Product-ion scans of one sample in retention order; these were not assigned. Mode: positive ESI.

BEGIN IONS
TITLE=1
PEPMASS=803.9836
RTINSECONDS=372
146.982 6
184.074 25
599.513 7
604.535 10
618.551 45
621.487 84
745.478 100
758.578 27
782.570 13
783.550 6
783.572 12
783.595 10
784.566 6
784.599 5
END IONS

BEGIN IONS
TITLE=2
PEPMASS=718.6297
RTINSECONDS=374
86.098 1
125.000 4
184.073 100
185.076 27
577.518 5
700.583 7
716.302 3
END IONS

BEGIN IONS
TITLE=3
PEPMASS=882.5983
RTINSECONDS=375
184.073 11
605.546 34
782.573 5
865.573 2
865.607 1
882.600 100
END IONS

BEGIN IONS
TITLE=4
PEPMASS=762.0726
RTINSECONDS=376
86.099 2
125.001 4
184.073 100
185.076 31
186.078 22
187.080 4
564.549 5
577.517 15
582.557 3
759.147 3
760.148 2
END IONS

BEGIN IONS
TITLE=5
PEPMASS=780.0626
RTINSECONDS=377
146.982 6
184.071 20
575.508 22
597.484 81
623.503 12
624.521 4
638.535 5
721.480 100
721.566 14
758.546 4
758.570 21
759.567 24
760.576 15
778.082 5
END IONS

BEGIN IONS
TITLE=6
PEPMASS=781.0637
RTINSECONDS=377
146.982 16
184.073 12
575.504 28
576.505 10
597.486 77
598.489 30
721.478 100
722.482 36
722.525 3
758.557 6
759.422 3
759.584 3
760.575 3
761.563 6
END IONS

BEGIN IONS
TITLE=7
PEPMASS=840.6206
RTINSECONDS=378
184.073 2
354.281 1
385.275 1
389.305 1
655.567 23
699.535 100
782.570 14
837.868 1
END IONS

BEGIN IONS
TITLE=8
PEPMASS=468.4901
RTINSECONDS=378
59.063 17
142.091 1
284.294 9
410.433 70
421.432 2
433.435 3
450.464 6
451.430 4
451.454 6
468.492 100
END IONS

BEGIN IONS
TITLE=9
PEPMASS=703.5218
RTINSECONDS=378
124.999 2
184.073 100
420.246 2
522.533 3
523.504 2
523.533 10
540.538 5
541.536 19
577.519 84
685.572 4
685.614 2
701.323 2
END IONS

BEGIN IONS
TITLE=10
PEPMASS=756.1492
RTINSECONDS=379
146.978 5
184.072 100
185.071 1
572.455 5
627.523 3
754.535 6
END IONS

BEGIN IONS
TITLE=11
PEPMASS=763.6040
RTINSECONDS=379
184.073 14
185.077 2
186.075 1
577.521 1
578.522 9
583.547 1
601.560 1
621.533 1
622.490 1
622.547 1
623.504 3
763.603 100
END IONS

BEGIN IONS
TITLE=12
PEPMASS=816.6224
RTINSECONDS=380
184.073 13
629.547 1
630.556 2
631.560 18
675.529 3
758.569 100
END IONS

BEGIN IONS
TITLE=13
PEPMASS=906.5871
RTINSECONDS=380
264.269 4
265.273 2
546.529 2
564.549 2
611.596 6
629.553 52
647.611 3
790.657 4
791.657 100
809.667 31
846.541 2
871.618 3
888.640 5
889.624 53
END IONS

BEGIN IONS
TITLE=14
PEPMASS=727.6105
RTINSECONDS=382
262.253 16
263.256 14
265.271 2
280.263 2
281.270 1
517.514 2
529.516 9
531.535 1
546.526 7
547.529 38
565.538 5
575.508 2
708.579 2
709.582 100
END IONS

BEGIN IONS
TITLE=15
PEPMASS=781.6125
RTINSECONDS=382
146.981 5
184.072 100
576.501 5
579.535 3
598.491 23
721.484 5
722.484 26
END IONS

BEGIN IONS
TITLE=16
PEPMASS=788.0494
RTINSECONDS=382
184.073 21
185.076 7
186.077 4
265.252 1
339.295 1
352.287 1
603.534 100
784.593 2
END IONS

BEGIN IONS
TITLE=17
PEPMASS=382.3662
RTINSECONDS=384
282.317 51
298.318 3
312.330 2
322.340 1
322.350 2
338.341 2
340.353 19
364.408 2
382.370 100
END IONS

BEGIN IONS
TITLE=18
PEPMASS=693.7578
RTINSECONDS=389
184.074 63
185.077 11
340.393 100
354.375 3
578.523 50
676.500 2
693.761 11
END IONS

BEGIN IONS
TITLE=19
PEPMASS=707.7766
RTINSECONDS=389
184.073 22
185.076 5
339.297 2
340.394 100
354.381 2
566.508 3
592.544 2
705.257 2
707.775 13
END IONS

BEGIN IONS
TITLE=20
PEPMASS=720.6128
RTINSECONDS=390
184.074 85
185.076 19
186.079 7
285.242 42
313.275 50
523.473 100
541.482 25
577.520 4
579.533 4
605.553 5
703.528 4
718.287 3
END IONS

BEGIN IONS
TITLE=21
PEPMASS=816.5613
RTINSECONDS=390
184.073 6
631.566 54
675.536 79
758.570 7
816.567 100
END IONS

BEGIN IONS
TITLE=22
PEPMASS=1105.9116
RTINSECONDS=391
184.068 1
184.077 2
339.280 1
340.391 3
625.517 39
766.549 100
1105.925 56
END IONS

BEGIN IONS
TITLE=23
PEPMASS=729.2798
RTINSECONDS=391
184.074 74
264.265 16
265.275 17
282.287 15
548.549 74
549.527 38
549.546 52
566.539 27
566.566 34
567.507 16
567.529 17
567.556 100
588.521 31
711.573 15
END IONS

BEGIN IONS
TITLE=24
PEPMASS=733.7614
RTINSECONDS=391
86.097 2
125.000 5
184.073 100
185.076 49
186.078 23
715.601 10
731.268 4
END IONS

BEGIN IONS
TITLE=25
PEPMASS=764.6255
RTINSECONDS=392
164.008 1
184.074 12
579.529 37
601.519 3
623.501 100
706.544 2
721.483 9
729.596 3
747.602 1
747.630 1
756.522 1
764.616 54
END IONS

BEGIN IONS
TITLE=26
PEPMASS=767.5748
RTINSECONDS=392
184.073 12
185.077 2
339.290 5
340.293 5
625.519 9
626.523 100
END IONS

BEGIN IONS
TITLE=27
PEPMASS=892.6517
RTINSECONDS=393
184.074 7
615.577 3
630.614 5
632.626 8
648.624 7
649.631 2
650.629 10
706.602 2
707.590 100
792.650 2
794.659 8
812.678 10
832.539 8
834.600 74
END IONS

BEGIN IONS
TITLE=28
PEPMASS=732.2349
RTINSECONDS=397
124.999 3
184.073 100
185.076 13
590.520 2
591.522 7
714.599 3
730.272 2
END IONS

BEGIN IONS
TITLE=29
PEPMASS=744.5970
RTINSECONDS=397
184.073 25
236.236 2
252.268 3
264.269 19
282.279 2
300.291 2
534.524 8
546.525 37
548.538 5
564.535 45
582.543 5
603.525 8
726.587 86
744.590 100
END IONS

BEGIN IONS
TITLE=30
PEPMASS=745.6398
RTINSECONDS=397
184.074 24
185.077 4
264.269 12
265.272 10
535.529 6
546.522 6
547.528 31
549.544 4
564.534 7
565.539 38
583.547 4
604.531 2
727.591 100
734.574 3
END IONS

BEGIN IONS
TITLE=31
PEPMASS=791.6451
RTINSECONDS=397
605.550 12
606.553 100
650.523 2
END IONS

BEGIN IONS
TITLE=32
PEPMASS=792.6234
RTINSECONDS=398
184.073 76
365.302 6
605.545 15
606.553 22
607.557 100
651.534 95
734.569 70
790.047 2
END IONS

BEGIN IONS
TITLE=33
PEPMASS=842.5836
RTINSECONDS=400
586.333 1
655.566 1
657.578 67
701.549 50
782.552 1
842.575 100
END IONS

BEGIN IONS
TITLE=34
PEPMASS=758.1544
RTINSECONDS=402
124.998 2
184.073 100
185.077 7
339.290 1
480.298 1
617.542 2
726.562 3
733.617 3
739.631 3
740.618 2
755.586 2
END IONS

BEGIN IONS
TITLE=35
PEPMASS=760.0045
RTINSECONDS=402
86.098 3
125.000 7
166.063 2
184.073 100
184.963 2
478.329 2
496.339 7
504.346 3
522.357 2
577.520 3
758.158 19
END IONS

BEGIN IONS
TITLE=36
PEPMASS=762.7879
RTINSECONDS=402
86.098 3
125.000 9
184.073 100
185.076 56
186.077 34
497.343 3
498.344 2
579.526 2
760.157 12
END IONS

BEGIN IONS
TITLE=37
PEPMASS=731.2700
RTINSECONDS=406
184.073 100
264.267 12
265.271 19
266.276 8
531.529 5
532.532 5
533.541 5
548.536 4
549.542 13
550.546 16
551.548 19
590.522 15
712.599 23
713.598 96
END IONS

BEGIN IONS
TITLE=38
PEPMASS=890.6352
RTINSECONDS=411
262.252 4
264.266 8
587.537 8
612.608 10
614.629 2
630.617 24
787.466 4
792.671 100
806.568 3
808.566 2
810.684 26
830.498 9
872.614 3
890.631 67
END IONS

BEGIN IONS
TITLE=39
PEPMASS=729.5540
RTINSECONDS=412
264.268 13
265.271 10
339.287 6
340.292 9
341.296 7
389.266 4
390.270 5
531.534 7
548.539 5
549.543 27
567.556 4
588.539 28
711.598 67
729.561 100
END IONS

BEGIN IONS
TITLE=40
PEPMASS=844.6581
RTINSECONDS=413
184.073 12
417.336 1
659.598 8
703.566 21
761.591 1
786.602 100
END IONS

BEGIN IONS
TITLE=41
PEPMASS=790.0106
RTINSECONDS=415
125.000 3
184.073 74
185.076 26
186.077 20
187.078 3
592.558 5
603.536 10
604.544 7
605.551 100
610.570 8
772.609 2
772.645 9
END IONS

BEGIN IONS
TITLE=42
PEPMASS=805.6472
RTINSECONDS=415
184.073 8
262.256 3
577.512 2
577.531 2
605.536 6
606.558 7
620.569 28
624.555 3
625.579 14
643.563 3
643.598 3
651.543 8
746.549 3
805.639 100
END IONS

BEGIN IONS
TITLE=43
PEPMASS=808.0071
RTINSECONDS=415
184.073 93
603.541 24
610.569 17
625.526 100
628.596 9
652.553 7
749.496 40
749.524 12
749.549 16
749.581 42
761.612 10
786.589 20
786.609 11
790.624 31
END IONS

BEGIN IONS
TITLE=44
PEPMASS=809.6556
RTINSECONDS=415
125.000 1
184.074 31
626.526 1
750.514 2
791.644 1
807.065 1
809.651 100
END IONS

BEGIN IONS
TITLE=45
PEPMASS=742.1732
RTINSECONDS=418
184.073 9
278.283 7
341.308 6
537.534 5
562.555 26
580.570 9
601.519 100
603.541 9
627.533 40
683.488 12
683.507 13
724.607 25
725.517 5
725.551 5
END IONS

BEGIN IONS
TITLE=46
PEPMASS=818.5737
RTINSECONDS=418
184.074 6
352.284 1
633.583 100
677.552 71
760.588 36
818.582 92
END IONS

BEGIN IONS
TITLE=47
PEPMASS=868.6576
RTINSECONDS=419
184.073 9
683.597 100
727.574 4
808.520 3
810.600 99
END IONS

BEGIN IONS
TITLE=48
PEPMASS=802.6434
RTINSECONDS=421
184.074 17
388.262 5
389.304 3
390.276 20
413.305 49
415.320 10
522.355 4
536.317 2
603.532 8
622.615 2
640.625 4
661.558 22
744.589 100
767.619 3
END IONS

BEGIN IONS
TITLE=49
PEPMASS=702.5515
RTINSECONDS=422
266.284 1
279.270 1
292.299 1
305.280 1
313.272 25
339.289 23
364.260 9
390.274 14
419.255 1
436.283 1
462.293 1
561.525 15
684.543 2
702.542 100
END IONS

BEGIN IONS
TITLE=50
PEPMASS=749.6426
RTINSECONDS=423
184.073 12
185.076 5
186.077 3
239.236 1
285.242 1
313.273 60
314.277 50
341.304 1
342.309 1
551.503 23
552.506 100
569.511 7
570.516 25
732.568 5
END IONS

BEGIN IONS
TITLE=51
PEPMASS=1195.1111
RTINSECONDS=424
289.151 6
937.600 5
1050.698 5
1087.672 7
1088.006 7
1120.692 29
1121.025 25
1140.047 6
1178.381 6
1183.718 100
1184.053 98
1184.387 5
1189.388 11
1189.732 17
END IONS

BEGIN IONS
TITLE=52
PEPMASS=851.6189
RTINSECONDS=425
184.073 36
371.234 3
590.580 3
591.568 3
627.528 31
627.554 5
659.610 15
671.626 3
710.483 5
750.529 7
768.611 5
769.554 5
769.606 65
791.507 100
END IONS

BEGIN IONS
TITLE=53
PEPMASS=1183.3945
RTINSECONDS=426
289.151 7
887.579 5
937.110 9
994.156 8
1120.333 7
1120.364 27
1120.696 45
1124.232 6
1139.711 6
1173.256 12
1173.777 7
1177.711 9
1178.055 14
1183.387 100
END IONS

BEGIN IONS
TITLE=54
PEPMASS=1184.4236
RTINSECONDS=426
289.150 27
596.317 19
937.602 28
938.118 24
994.662 22
1051.212 42
1088.338 39
1121.044 41
1121.375 100
1121.695 22
1124.735 19
1140.391 25
1174.247 30
1178.722 34
END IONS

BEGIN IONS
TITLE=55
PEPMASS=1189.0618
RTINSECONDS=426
937.619 13
994.148 6
1050.208 7
1087.353 9
1087.693 7
1120.355 16
1120.718 26
1124.224 6
1139.392 8
1139.701 6
1173.253 8
1178.057 6
1183.388 60
1183.725 100
END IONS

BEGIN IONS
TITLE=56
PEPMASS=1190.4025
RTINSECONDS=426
588.316 5
939.125 5
1121.364 7
1121.707 29
1122.026 6
1124.775 7
1125.225 7
1175.266 5
1179.030 11
1179.079 6
1184.393 7
1184.724 100
1185.064 34
1190.410 9
END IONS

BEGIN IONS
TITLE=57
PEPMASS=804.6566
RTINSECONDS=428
184.072 13
605.546 1
619.563 3
663.569 2
702.561 1
703.541 3
744.474 1
746.605 100
804.656 31
END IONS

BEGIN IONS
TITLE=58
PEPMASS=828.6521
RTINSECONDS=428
184.074 13
264.269 3
630.617 7
648.629 13
666.641 5
770.602 100
810.681 30
828.655 85
END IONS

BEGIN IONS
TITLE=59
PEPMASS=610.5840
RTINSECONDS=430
59.063 8
252.267 7
264.269 38
282.281 5
328.326 1
534.526 2
562.557 11
574.554 30
575.498 2
592.567 100
593.503 1
610.587 77
END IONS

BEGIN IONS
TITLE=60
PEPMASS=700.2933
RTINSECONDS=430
311.259 30
313.270 46
362.246 38
388.272 5
390.280 15
537.499 6
559.486 100
682.546 6
END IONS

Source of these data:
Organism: Mus musculus
Run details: material: dorsal root ganglia; treatment: high-fat diet plus streptozotocin; strain: C57BL/6; time: 24 weeks of age
Study: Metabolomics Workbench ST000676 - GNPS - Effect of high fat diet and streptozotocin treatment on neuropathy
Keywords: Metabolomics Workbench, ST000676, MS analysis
